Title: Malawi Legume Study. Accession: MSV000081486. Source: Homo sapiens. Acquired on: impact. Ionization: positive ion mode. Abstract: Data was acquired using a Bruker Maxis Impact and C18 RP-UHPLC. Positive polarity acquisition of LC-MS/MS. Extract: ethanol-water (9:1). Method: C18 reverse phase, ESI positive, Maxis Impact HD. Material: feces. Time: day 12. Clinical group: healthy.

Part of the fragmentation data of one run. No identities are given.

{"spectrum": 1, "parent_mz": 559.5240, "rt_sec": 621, "m_z": [87.0429, 90.9741, 101.0707, 147.0175, 158.9646, 162.9982, 169.0421, 170.0292, 176.9737, 186.0673, 195.9786, 226.9530, 253.1446, 295.8939, 320.9698, 321.0933, 329.1651, 337.0926, 352.8807, 358.2426, 389.1757, 448.9920, 457.2838, 515.3152, 556.3647, 556.4236, 557.3572, 559.5159], "int": [4, 5, 6, 5, 7, 7, 5, 6, 4, 5, 6, 5, 5, 5, 4, 4, 5, 5, 4, 6, 5, 8, 5, 6, 5, 4, 9, 100]}

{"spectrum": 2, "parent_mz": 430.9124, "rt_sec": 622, "m_z": [80.9483, 85.0991, 90.9756, 132.9941, 158.9628, 170.0311, 197.0780, 226.9518, 227.9577, 229.9926, 240.0038, 257.9500, 271.1169, 294.9344, 295.9327, 297.1101, 303.9494, 313.9415, 315.1574, 321.2434, 362.9286, 370.0060, 372.1790, 374.1806, 428.2447, 428.3022, 429.2840, 429.3252], "int": [4, 6, 42, 7, 31, 5, 6, 100, 5, 5, 5, 7, 5, 10, 5, 4, 7, 4, 4, 6, 5, 6, 5, 8, 7, 25, 21, 13]}

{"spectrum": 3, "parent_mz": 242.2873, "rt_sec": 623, "m_z": [85.1009, 90.9744, 107.9621, 138.0880, 160.0851, 161.0786, 173.9815, 176.0952, 195.9778, 213.9798, 242.2849], "int": [8, 13, 4, 5, 5, 6, 4, 6, 7, 14, 100]}

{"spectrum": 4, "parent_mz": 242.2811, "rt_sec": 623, "m_z": [85.1007, 87.9726, 90.9759, 101.0717, 107.9670, 149.9995, 152.9650, 170.0800, 172.9020, 173.0230, 173.9846, 192.0061, 195.9720, 199.0048, 242.2848], "int": [5, 6, 5, 6, 8, 5, 5, 6, 7, 4, 6, 6, 5, 6, 100]}

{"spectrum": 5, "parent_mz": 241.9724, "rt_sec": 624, "m_z": [85.0997, 87.9759, 90.9753, 107.9669, 120.0645, 149.0730, 157.0890, 172.9796, 173.9874, 175.9628, 183.1067, 184.9908, 187.0894, 195.9724, 226.1729], "int": [72, 35, 83, 30, 41, 30, 30, 46, 36, 94, 29, 51, 25, 100, 32]}

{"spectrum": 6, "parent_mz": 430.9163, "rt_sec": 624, "m_z": [90.9758, 126.1075, 128.0071, 157.0172, 158.9666, 159.9688, 162.9905, 175.9884, 197.1076, 215.9830, 226.9524, 259.0016, 263.9532, 274.0750, 277.9808, 294.9429, 295.6870, 317.0094, 318.9187, 365.1569, 365.1861, 371.2452, 428.3126, 429.1516, 429.2053, 429.2447, 429.2859, 429.3187], "int": [17, 3, 3, 3, 22, 3, 5, 3, 5, 4, 100, 5, 3, 3, 4, 3, 6, 3, 4, 3, 3, 4, 8, 4, 5, 7, 25, 10]}

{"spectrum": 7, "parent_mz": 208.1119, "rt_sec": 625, "m_z": [124.0852, 138.9525, 148.0892, 148.9363, 149.0718, 150.0718, 150.0976, 163.0848, 165.0880, 165.1135, 166.0990, 167.0998, 168.0791, 189.1089, 191.0956, 191.1236], "int": [13, 19, 45, 19, 45, 70, 21, 18, 21, 100, 48, 19, 52, 20, 23, 15]}

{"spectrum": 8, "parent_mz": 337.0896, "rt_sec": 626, "m_z": [95.0813, 159.0382, 169.0389, 172.0836, 179.1042, 190.9726, 195.0816, 202.0533, 225.0555, 239.9823, 265.1428, 266.9867, 277.1138, 277.1556, 279.1463, 289.0116, 300.1638, 335.0683, 335.1575, 335.1850, 335.2188], "int": [58, 55, 55, 88, 70, 49, 79, 82, 52, 76, 52, 76, 79, 55, 61, 100, 70, 85, 82, 76, 85]}

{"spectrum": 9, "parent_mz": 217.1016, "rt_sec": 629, "m_z": [80.9463, 90.9744, 93.0701, 124.0873, 133.0458, 135.0738, 135.1388, 148.0837, 174.0779, 176.0780, 217.1048], "int": [16, 6, 6, 8, 8, 6, 7, 4, 5, 5, 100]}

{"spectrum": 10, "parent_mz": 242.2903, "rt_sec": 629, "m_z": [85.1026, 87.9779, 90.9775, 107.9666, 122.1234, 146.0848, 175.0323, 175.0999, 182.1314, 187.1218, 195.9713, 213.9734, 214.1072], "int": [26, 57, 100, 23, 24, 36, 96, 22, 30, 26, 55, 35, 22]}

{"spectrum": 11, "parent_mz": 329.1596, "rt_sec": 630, "m_z": [79.0549, 90.9766, 91.9830, 158.9633, 190.9695, 191.0180, 191.0732, 193.8870, 205.0193, 207.1203, 213.0701, 214.0640, 225.1246, 247.1304, 255.1232, 262.0782, 264.0231, 283.1590, 284.1494, 314.1727, 327.1877, 327.2431, 329.1575], "int": [5, 35, 7, 4, 6, 4, 4, 4, 6, 6, 6, 5, 4, 5, 3, 4, 5, 4, 4, 7, 4, 4, 100]}

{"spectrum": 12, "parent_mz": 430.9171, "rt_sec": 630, "m_z": [90.9766, 124.0846, 137.0565, 155.9431, 158.9664, 159.9708, 170.0278, 173.9867, 197.0849, 213.0034, 226.9137, 226.9508, 229.7398, 254.0031, 255.0570, 284.2367, 294.9420, 295.0728, 354.1585, 360.2118, 365.1226, 369.1854, 382.9170, 413.1580, 428.2299, 428.3073, 428.3556, 429.2911], "int": [26, 5, 4, 4, 38, 4, 5, 4, 6, 5, 5, 100, 6, 4, 4, 5, 8, 6, 4, 4, 4, 6, 4, 5, 8, 21, 6, 27]}

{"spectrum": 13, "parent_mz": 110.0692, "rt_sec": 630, "m_z": [93.0431, 110.0712], "int": [8, 100]}
